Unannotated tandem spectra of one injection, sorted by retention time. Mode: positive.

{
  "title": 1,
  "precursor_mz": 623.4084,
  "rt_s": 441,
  "peakList": [[107.0692, 8], [111.1015, 9], [135.1144, 10], [145.0925, 7], [146.9736, 8], [147.9634, 8], [162.0606, 8], [173.0550, 9], [184.9721, 7], [234.1429, 9], [261.1396, 7], [263.1223, 8], [271.1664, 8], [283.1264, 9], [283.1646, 8], [291.1838, 11], [295.1601, 11], [379.2300, 11], [399.2258, 8], [403.2156, 7], [406.2710, 8], [412.2388, 7], [423.1919, 11], [469.2755, 11], [473.3026, 9], [502.1814, 7], [531.3481, 14], [540.0158, 8], [549.3360, 13], [562.2563, 8], [579.2479, 7], [588.3628, 9], [605.4037, 22], [606.2761, 10], [606.4029, 21], [623.4092, 100]]
}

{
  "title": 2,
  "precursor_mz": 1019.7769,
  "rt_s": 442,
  "peakList": [[104.0939, 16], [191.0478, 11], [249.1880, 14], [339.1365, 12], [357.2261, 14], [387.2465, 16], [401.2621, 12], [414.2108, 17], [473.2975, 25], [474.2902, 11], [493.3911, 13], [497.5193, 12], [510.3171, 12], [510.3928, 100], [510.4500, 12], [511.3859, 55], [511.4719, 11], [512.3953, 17], [517.8485, 12], [532.3730, 76], [548.3505, 17], [590.3185, 13], [591.3257, 12], [592.3316, 14], [594.3340, 16], [606.3300, 16], [608.2944, 13], [613.4989, 12], [624.4056, 17], [624.4618, 13], [708.6804, 14], [751.5710, 11], [788.4097, 12], [822.1807, 13], [874.2090, 14], [1019.7619, 26]]
}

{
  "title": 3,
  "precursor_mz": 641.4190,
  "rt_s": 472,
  "peakList": [[83.0698, 12], [109.0885, 22], [111.1245, 12], [119.0761, 13], [129.0756, 14], [141.0429, 15], [147.0723, 21], [160.0723, 12], [173.1217, 24], [179.1327, 13], [197.1280, 17], [201.1199, 13], [212.1100, 13], [215.1387, 19], [237.1609, 13], [262.2450, 80], [275.1642, 17], [280.2556, 15], [285.1635, 12], [292.2464, 13], [301.1918, 12], [313.2067, 13], [319.1999, 14], [325.1677, 12], [375.2220, 16], [411.2662, 19], [411.2945, 14], [471.3011, 12], [491.2337, 14], [500.4808, 72], [501.4926, 43], [518.4931, 100], [519.4930, 47], [531.1503, 12], [581.3447, 24], [627.1514, 12]]
}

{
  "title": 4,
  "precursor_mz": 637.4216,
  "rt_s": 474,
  "peakList": [[103.9934, 3], [121.0900, 3], [191.0998, 4], [215.1435, 3], [225.1166, 4], [229.1836, 3], [239.0688, 3], [239.1733, 3], [258.1017, 5], [263.1349, 4], [275.2245, 3], [283.1696, 3], [295.1654, 6], [297.1788, 4], [309.1747, 6], [310.1779, 3], [337.1096, 3], [347.1756, 3], [353.2430, 4], [375.2143, 4], [403.2271, 3], [412.2828, 3], [421.3819, 3], [435.2332, 3], [472.1819, 4], [487.2765, 3], [545.3568, 6], [546.3644, 5], [559.2413, 7], [560.2381, 5], [573.1968, 3], [588.2332, 3], [592.3917, 4], [619.2553, 9], [620.5728, 3], [637.4229, 100]]
}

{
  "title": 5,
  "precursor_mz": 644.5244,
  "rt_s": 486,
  "peakList": [[96.0729, 20], [109.0510, 16], [109.0842, 12], [125.0864, 11], [147.1011, 13], [159.1054, 17], [165.0860, 12], [193.1857, 11], [198.8551, 13], [207.9728, 16], [239.9362, 12], [245.1248, 15], [253.2711, 14], [257.2571, 12], [262.2475, 76], [264.2387, 12], [280.2553, 26], [285.2305, 15], [293.1373, 12], [383.1494, 16], [473.2751, 15], [494.3269, 16], [496.2469, 15], [500.3204, 12], [500.4800, 100], [501.4857, 34], [502.4814, 15], [518.4954, 57], [519.4960, 16], [520.2118, 11], [523.2357, 12], [538.2748, 16], [552.3912, 11], [561.2189, 14], [564.4022, 17], [642.2652, 13]]
}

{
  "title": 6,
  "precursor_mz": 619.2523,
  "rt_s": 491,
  "peakList": [[119.0747, 23], [121.0877, 24], [163.1428, 27], [280.2100, 23], [285.0995, 32], [300.8141, 28], [343.2345, 23], [395.2671, 27], [414.2990, 30], [420.2968, 25], [439.3024, 25], [458.2685, 23], [515.2436, 23], [529.2366, 24], [531.2261, 25], [533.2609, 49], [538.4177, 23], [543.2485, 27], [545.2231, 88], [546.2318, 26], [547.2351, 76], [548.2296, 41], [549.2268, 25], [558.2653, 27], [559.1063, 26], [559.2213, 26], [559.2990, 25], [561.2529, 65], [561.4260, 26], [562.2483, 35], [563.3506, 34], [591.2627, 25], [593.3350, 26], [605.3943, 23], [617.4409, 28], [619.2484, 100]]
}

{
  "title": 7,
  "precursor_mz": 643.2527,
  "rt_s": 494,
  "peakList": [[93.0551, 9], [97.0539, 10], [105.0545, 10], [109.0678, 9], [119.0776, 10], [128.0501, 10], [135.1121, 9], [145.0925, 9], [147.1278, 11], [175.1377, 11], [206.0710, 10], [217.0724, 10], [219.1305, 10], [222.2668, 10], [249.1535, 9], [257.2607, 10], [262.2434, 12], [265.1539, 9], [280.2649, 14], [285.2880, 11], [293.1616, 11], [294.1836, 9], [325.0498, 9], [334.3004, 10], [349.2495, 9], [375.9659, 10], [500.3878, 9], [500.4846, 21], [501.4823, 11], [518.4916, 21], [519.5004, 13], [533.2032, 10], [567.4192, 11], [628.4670, 14], [640.2195, 13], [643.2545, 100]]
}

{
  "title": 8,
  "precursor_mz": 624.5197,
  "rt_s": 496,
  "peakList": [[85.0153, 31], [95.0739, 16], [99.1014, 13], [109.0882, 12], [111.0680, 13], [121.0638, 15], [123.0670, 11], [123.1089, 13], [127.0621, 11], [133.0976, 12], [134.9688, 17], [139.1019, 14], [144.1529, 14], [165.1535, 20], [189.1559, 17], [207.1685, 16], [209.1271, 11], [241.1359, 14], [283.1924, 16], [285.1940, 12], [293.2024, 12], [309.2064, 20], [313.1578, 12], [326.1689, 12], [383.8545, 13], [412.8889, 12], [506.3730, 12], [531.3340, 11], [589.2997, 11], [610.1981, 15], [621.2639, 11], [621.3362, 12], [621.3857, 20], [622.2755, 22], [622.5358, 11], [624.5203, 100]]
}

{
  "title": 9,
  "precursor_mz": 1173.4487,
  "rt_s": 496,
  "peakList": [[587.2281, 100], [588.2317, 53], [589.2397, 28], [589.3654, 2], [590.2465, 5], [591.3109, 2]]
}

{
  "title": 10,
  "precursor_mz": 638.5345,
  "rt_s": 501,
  "peakList": [[81.0597, 10], [85.0142, 32], [97.0556, 14], [111.0741, 9], [115.0653, 11], [123.0293, 9], [131.0003, 9], [133.0735, 9], [144.0950, 11], [149.1286, 10], [158.0939, 11], [177.1664, 11], [184.1157, 9], [187.1139, 11], [195.1662, 18], [215.1375, 10], [265.2440, 9], [276.1618, 9], [289.1906, 10], [297.2015, 22], [299.1685, 10], [311.2115, 12], [327.2320, 11], [329.2085, 10], [341.2157, 9], [342.1931, 10], [345.2299, 10], [347.9203, 10], [351.2059, 9], [356.2667, 9], [357.1354, 9], [357.2782, 10], [422.6844, 9], [519.2646, 10], [565.2427, 15], [638.5366, 100]]
}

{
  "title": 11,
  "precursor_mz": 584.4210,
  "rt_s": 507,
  "peakList": [[86.0478, 60], [113.0819, 58], [117.0549, 49], [119.0728, 100], [131.0774, 51], [131.8822, 50], [135.0817, 70], [145.0935, 76], [147.0648, 50], [149.0901, 48], [159.0827, 50], [164.9122, 57], [165.0501, 53], [175.1031, 49], [183.1592, 58], [192.0240, 59], [210.1197, 50], [228.1312, 50], [233.1257, 53], [237.1558, 94], [262.1616, 48], [273.1931, 52], [289.2204, 51], [294.1829, 50], [307.2262, 51], [322.2243, 50], [340.2723, 54], [346.2276, 50], [354.2371, 59], [362.2511, 68], [396.7859, 55], [405.2290, 49], [477.3485, 51], [533.3601, 50], [538.2191, 49], [581.2897, 57]]
}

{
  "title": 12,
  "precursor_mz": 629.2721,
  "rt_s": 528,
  "peakList": [[121.0871, 8], [151.1014, 8], [169.1670, 6], [173.0860, 8], [180.1396, 6], [181.1496, 6], [185.8812, 9], [213.1447, 6], [217.0486, 11], [223.0554, 6], [223.1415, 8], [229.2766, 7], [239.1177, 9], [251.1841, 6], [252.9357, 8], [286.0064, 6], [299.0531, 14], [300.0652, 12], [300.3212, 7], [302.8102, 7], [304.8788, 7], [319.7344, 6], [341.0117, 10], [355.0673, 16], [356.0742, 6], [357.0567, 7], [373.0806, 7], [457.3029, 7], [488.6724, 7], [497.0883, 7], [567.2105, 10], [568.2084, 7], [598.8871, 6], [626.3197, 7], [627.2501, 7], [629.2734, 100]]
}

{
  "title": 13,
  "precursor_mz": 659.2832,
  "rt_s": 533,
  "peakList": [[140.0717, 9], [169.0222, 7], [219.9813, 8], [227.1962, 7], [254.8109, 9], [256.8171, 7], [259.2344, 7], [262.8960, 6], [320.1931, 9], [321.3039, 8], [326.9011, 7], [334.3070, 7], [339.1622, 7], [344.9933, 6], [355.7278, 9], [412.1613, 8], [418.7169, 7], [464.2625, 8], [518.1415, 8], [524.1680, 7], [532.5250, 10], [542.2153, 8], [573.2961, 7], [577.2677, 8], [585.2424, 7], [606.7448, 9], [617.4019, 8], [628.2606, 14], [628.3140, 7], [629.2648, 18], [629.8917, 6], [630.2791, 7], [644.5792, 8], [654.7887, 7], [657.2287, 10], [659.2830, 100]]
}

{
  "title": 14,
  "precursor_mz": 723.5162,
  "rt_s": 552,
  "peakList": [[121.0791, 15], [141.0547, 13], [167.0306, 13], [168.0394, 13], [173.1229, 12], [185.9900, 16], [203.1222, 13], [211.0316, 14], [212.1449, 12], [223.8757, 14], [235.0837, 13], [242.8397, 13], [294.9409, 13], [302.2540, 12], [338.3469, 13], [342.9919, 13], [343.2165, 13], [345.7697, 14], [345.9706, 16], [347.9515, 21], [350.9008, 14], [354.9153, 20], [356.8654, 12], [356.9104, 12], [371.2168, 12], [385.2595, 12], [390.6964, 12], [421.8719, 12], [423.2147, 22], [430.6754, 12], [482.1301, 13], [523.0408, 12], [531.1277, 13], [662.5107, 16], [671.4979, 13], [723.5178, 100]]
}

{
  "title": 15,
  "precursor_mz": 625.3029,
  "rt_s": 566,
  "peakList": [[80.9364, 9], [147.0073, 9], [196.8572, 11], [199.1471, 8], [265.0949, 7], [285.1202, 8], [292.1007, 8], [304.7928, 7], [306.2800, 7], [310.3394, 8], [323.0567, 7], [323.2925, 8], [327.1319, 7], [337.1051, 7], [423.2341, 10], [431.3893, 12], [436.1758, 8], [455.9787, 8], [463.2105, 10], [476.2085, 15], [491.2093, 8], [492.2074, 10], [501.2340, 13], [508.2224, 8], [518.2352, 11], [522.2587, 18], [537.3032, 8], [551.2640, 61], [552.2667, 45], [566.2796, 7], [578.2546, 66], [579.2597, 26], [593.2770, 25], [593.3943, 7], [594.2753, 9], [625.3004, 100]]
}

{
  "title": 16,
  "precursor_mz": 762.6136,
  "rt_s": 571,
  "peakList": [[140.8940, 16], [206.0848, 21], [254.8183, 16], [256.8191, 25], [258.8185, 18], [269.1308, 21], [292.9840, 20], [299.0411, 19], [310.8642, 18], [317.2334, 21], [353.8295, 21], [366.1968, 19], [369.8730, 19], [370.7426, 23], [371.1640, 17], [378.7339, 19], [391.2186, 17], [417.8266, 21], [427.0931, 18], [430.6961, 23], [432.6920, 32], [433.2114, 17], [436.7437, 16], [455.2581, 24], [479.7056, 19], [494.6502, 38], [506.7031, 16], [546.6069, 45], [549.0275, 16], [550.6085, 23], [552.6292, 17], [575.4924, 17], [636.1034, 16], [649.0433, 23], [760.3805, 18], [760.5277, 100]]
}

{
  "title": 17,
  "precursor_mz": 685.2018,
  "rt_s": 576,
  "peakList": [[87.0263, 9], [232.9093, 10], [243.8536, 7], [244.8342, 8], [252.0421, 8], [254.8143, 8], [256.8188, 8], [334.9910, 8], [343.8132, 8], [346.1134, 7], [412.7551, 9], [414.8781, 8], [418.7051, 7], [441.2965, 15], [459.2078, 11], [501.2280, 7], [508.3202, 10], [509.2618, 10], [547.3478, 7], [548.9115, 9], [573.2443, 9], [587.8427, 8], [594.2122, 11], [598.1436, 7], [605.2627, 15], [606.2839, 21], [606.3831, 8], [607.3079, 12], [608.3280, 9], [610.8851, 9], [625.1828, 12], [626.1878, 13], [627.1711, 25], [628.1851, 13], [682.5402, 8], [685.2031, 100]]
}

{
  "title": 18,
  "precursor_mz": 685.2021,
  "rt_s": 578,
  "peakList": [[109.0906, 13], [127.1339, 11], [161.1130, 12], [196.1176, 12], [202.8560, 14], [208.9892, 11], [211.0520, 15], [213.1074, 10], [218.0489, 13], [219.0981, 10], [226.9652, 12], [236.0907, 11], [256.8177, 24], [281.8401, 11], [321.1301, 11], [324.7309, 12], [423.2226, 19], [435.3499, 10], [449.2347, 14], [459.2189, 15], [500.5212, 10], [523.1274, 13], [546.2725, 13], [547.2554, 12], [551.1312, 11], [565.1826, 11], [572.1366, 12], [577.6081, 16], [606.2830, 48], [607.2861, 30], [625.1852, 34], [626.1855, 30], [628.1811, 36], [653.1634, 14], [654.9427, 12], [685.2032, 100]]
}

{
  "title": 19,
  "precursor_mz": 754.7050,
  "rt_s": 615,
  "peakList": [[106.9534, 15], [179.1063, 12], [202.8561, 12], [215.1379, 12], [233.0098, 13], [234.1765, 12], [241.2997, 15], [254.8176, 28], [256.8152, 16], [260.7993, 12], [271.1310, 13], [312.7791, 19], [339.1887, 14], [352.9260, 13], [363.3312, 14], [374.7378, 41], [376.7350, 21], [380.7104, 12], [398.7733, 13], [428.6912, 14], [430.6956, 58], [431.1667, 12], [432.6896, 100], [434.6855, 36], [485.7003, 25], [486.6601, 52], [488.6537, 45], [490.6521, 56], [494.6505, 12], [544.6146, 15], [546.6138, 15], [547.3393, 12], [633.6006, 14], [681.6586, 12], [682.0998, 14], [733.5228, 12]]
}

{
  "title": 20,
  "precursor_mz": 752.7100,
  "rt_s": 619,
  "peakList": [[176.1230, 13], [187.1468, 11], [198.8610, 22], [211.0895, 12], [229.0845, 10], [237.1151, 10], [253.0976, 12], [254.8176, 21], [256.8133, 40], [258.8638, 11], [274.8687, 10], [276.2634, 13], [370.7339, 18], [372.7343, 30], [374.7354, 14], [395.7738, 10], [425.7516, 10], [427.7382, 22], [428.6964, 32], [429.7328, 28], [430.6941, 68], [431.7464, 10], [432.6952, 100], [434.6890, 48], [436.6863, 11], [481.7027, 15], [483.6970, 11], [486.3121, 11], [486.6544, 33], [488.6551, 41], [503.3225, 11], [515.7923, 11], [535.7559, 11], [580.1860, 13], [621.4304, 11], [738.6083, 10]]
}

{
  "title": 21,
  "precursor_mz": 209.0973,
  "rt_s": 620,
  "peakList": [[103.0811, 13], [107.0481, 30], [107.0651, 11], [109.0297, 27], [109.0615, 12], [119.0467, 5], [124.0260, 9], [125.0735, 13], [133.0517, 12], [136.0787, 13], [141.0572, 14], [147.0675, 8], [148.0744, 8], [149.0635, 12], [150.0575, 100], [150.0911, 13], [151.0590, 16], [160.0876, 13], [169.0717, 16], [175.1114, 12], [180.2254, 6], [182.0904, 10], [193.0671, 10]]
}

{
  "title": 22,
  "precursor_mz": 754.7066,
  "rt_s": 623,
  "peakList": [[198.8498, 15], [208.0935, 15], [222.8689, 16], [242.8647, 14], [256.8153, 33], [258.8124, 22], [276.2650, 18], [279.1501, 16], [282.2642, 16], [301.8431, 14], [312.7762, 20], [314.7863, 15], [321.0090, 16], [349.9484, 14], [372.7379, 49], [374.7352, 21], [392.7977, 16], [428.6963, 31], [430.6944, 84], [432.6903, 70], [434.6864, 77], [434.6916, 17], [436.6945, 20], [451.7057, 17], [456.0763, 15], [483.6982, 14], [485.6880, 27], [486.6576, 22], [487.6985, 35], [488.4846, 15], [488.6544, 100], [489.6935, 16], [490.6519, 68], [492.6571, 18], [539.6787, 14], [752.7433, 15]]
}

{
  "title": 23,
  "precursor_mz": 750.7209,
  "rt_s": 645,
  "peakList": [[86.0832, 13], [117.0876, 13], [141.0882, 12], [254.8228, 11], [256.8146, 23], [287.1719, 13], [292.9682, 12], [314.7705, 13], [322.0611, 11], [335.0066, 15], [370.7340, 41], [372.7343, 32], [374.7338, 26], [376.7301, 27], [389.6725, 12], [390.7916, 12], [417.1986, 12], [425.7356, 19], [427.7363, 18], [428.6938, 42], [429.7290, 13], [430.6986, 100], [432.6982, 63], [433.1220, 15], [434.6887, 17], [478.7444, 13], [480.7446, 18], [481.6949, 12], [483.6986, 16], [485.7020, 31], [486.6695, 18], [487.6904, 12], [488.6537, 54], [511.5721, 18], [519.2482, 13], [691.5144, 13]]
}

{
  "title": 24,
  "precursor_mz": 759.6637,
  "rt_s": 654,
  "peakList": [[48.9716, 14], [175.1067, 16], [196.8577, 19], [198.8527, 19], [222.1401, 16], [249.8702, 14], [254.8212, 35], [256.8166, 31], [258.8161, 17], [352.8933, 13], [370.7420, 23], [372.7343, 22], [372.7900, 13], [374.7322, 40], [376.7218, 22], [380.7915, 15], [428.7031, 41], [430.6979, 33], [432.6920, 28], [434.6924, 28], [436.6898, 14], [486.6521, 21], [488.6513, 100], [489.6905, 13], [490.6566, 96], [492.6523, 76], [494.6575, 23], [531.4869, 16], [544.6138, 16], [545.6547, 29], [546.6137, 54], [548.6110, 48], [550.6174, 24], [587.2236, 13], [610.5683, 19], [643.3819, 14]]
}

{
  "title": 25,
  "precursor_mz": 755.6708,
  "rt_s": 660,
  "peakList": [[117.0809, 20], [161.0271, 15], [196.8598, 24], [214.9074, 13], [238.8630, 17], [254.8173, 50], [256.8177, 26], [258.8117, 14], [291.2042, 14], [314.7816, 16], [348.9485, 16], [349.1974, 16], [351.8212, 13], [359.8759, 15], [363.2930, 18], [370.7368, 20], [374.7302, 21], [376.7218, 16], [381.7541, 13], [428.7060, 30], [430.6967, 45], [432.6906, 77], [434.6880, 51], [436.6817, 22], [485.6934, 19], [486.6572, 42], [486.7196, 25], [487.6960, 20], [488.6578, 67], [488.7742, 18], [490.6516, 100], [541.6545, 14], [544.6237, 17], [546.6213, 23], [548.6169, 14], [550.6131, 17]]
}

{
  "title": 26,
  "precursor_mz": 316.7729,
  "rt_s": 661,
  "peakList": [[82.9312, 100], [105.0218, 46], [134.0694, 50], [140.0529, 42], [140.8906, 54], [149.0703, 61], [157.0508, 50], [184.0860, 27], [193.0807, 64], [203.0965, 57], [205.1613, 52], [213.1071, 50], [231.1144, 51], [231.1710, 54], [237.1147, 51], [238.1352, 23], [243.0781, 61], [256.1201, 40], [256.1583, 43], [257.1296, 34], [257.8505, 26], [258.8154, 39], [260.1540, 71], [263.1444, 62], [272.1593, 58], [274.1602, 49], [279.1263, 40], [279.3090, 73], [281.2426, 33], [287.9901, 53], [298.1310, 24], [299.1822, 45], [303.1356, 45], [306.0499, 32], [315.1741, 52]]
}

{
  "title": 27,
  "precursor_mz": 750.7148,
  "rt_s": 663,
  "peakList": [[97.0107, 13], [170.0995, 14], [175.1430, 17], [211.0346, 13], [254.8188, 15], [256.8155, 20], [258.8126, 19], [258.8446, 14], [259.8178, 13], [266.8436, 13], [356.9143, 16], [358.9414, 13], [370.7356, 14], [372.7377, 27], [374.7329, 58], [376.7300, 34], [425.7336, 15], [427.7385, 27], [427.8297, 13], [428.7027, 47], [430.6960, 71], [431.7472, 14], [432.6933, 100], [432.7407, 15], [434.6926, 29], [480.7364, 22], [481.6852, 13], [483.6964, 25], [485.6967, 17], [486.6550, 46], [488.6541, 15], [510.9820, 13], [511.5708, 13], [532.4803, 13], [541.6642, 14], [677.2850, 13]]
}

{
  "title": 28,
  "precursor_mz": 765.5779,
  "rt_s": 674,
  "peakList": [[79.0390, 19], [140.0812, 18], [254.8192, 43], [256.8129, 32], [258.8166, 23], [297.1193, 14], [372.7361, 33], [374.7316, 18], [376.7281, 24], [388.0405, 15], [390.7140, 16], [420.7820, 14], [428.7003, 17], [429.1005, 17], [430.6952, 42], [430.7863, 18], [432.6917, 42], [434.6934, 54], [436.6869, 23], [446.6742, 18], [486.6569, 34], [488.6544, 76], [490.6528, 46], [492.6554, 19], [496.5614, 22], [496.6506, 22], [546.6199, 24], [548.6156, 100], [550.6041, 45], [552.6033, 45], [552.6482, 15], [588.5272, 15], [602.5675, 21], [604.5676, 21], [606.5708, 32], [646.9488, 17]]
}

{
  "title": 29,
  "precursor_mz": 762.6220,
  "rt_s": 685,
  "peakList": [[101.0604, 20], [182.0767, 15], [198.8521, 16], [254.8204, 27], [256.8186, 31], [258.8105, 58], [260.8021, 15], [279.1164, 18], [312.7757, 23], [314.7809, 26], [336.8163, 16], [350.9340, 16], [362.8180, 16], [370.7356, 39], [372.7367, 33], [374.7314, 17], [428.6899, 30], [430.6941, 50], [432.6890, 50], [440.8080, 18], [474.9806, 18], [475.0283, 16], [486.6576, 29], [488.6534, 25], [489.6840, 16], [492.6544, 31], [500.9832, 17], [546.6066, 100], [546.6714, 16], [548.6119, 74], [550.6027, 45], [552.6110, 31], [602.5767, 19], [604.5613, 29], [606.5657, 51], [727.4881, 15]]
}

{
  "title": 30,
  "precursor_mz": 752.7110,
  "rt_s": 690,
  "peakList": [[112.8895, 15], [196.0000, 14], [200.8516, 21], [254.8190, 22], [256.8192, 26], [259.0581, 15], [262.9312, 15], [277.1466, 14], [283.2560, 14], [293.7259, 14], [300.1004, 13], [353.1488, 14], [369.7847, 12], [372.7339, 32], [374.7264, 25], [376.7259, 17], [412.0922, 14], [427.7310, 22], [428.6918, 26], [429.7382, 15], [430.6911, 100], [430.7423, 12], [432.6899, 71], [434.6926, 31], [436.6809, 13], [480.7378, 14], [482.7303, 12], [485.6910, 22], [486.6644, 22], [487.6974, 16], [490.6511, 45], [511.5743, 16], [512.5632, 14], [544.6208, 14], [595.4520, 13], [606.5679, 12]]
}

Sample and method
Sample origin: Porites
Instrument: maXis
Study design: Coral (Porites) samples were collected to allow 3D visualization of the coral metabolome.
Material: coral tissue
Study: 3D Coral Metabolomics
MassIVE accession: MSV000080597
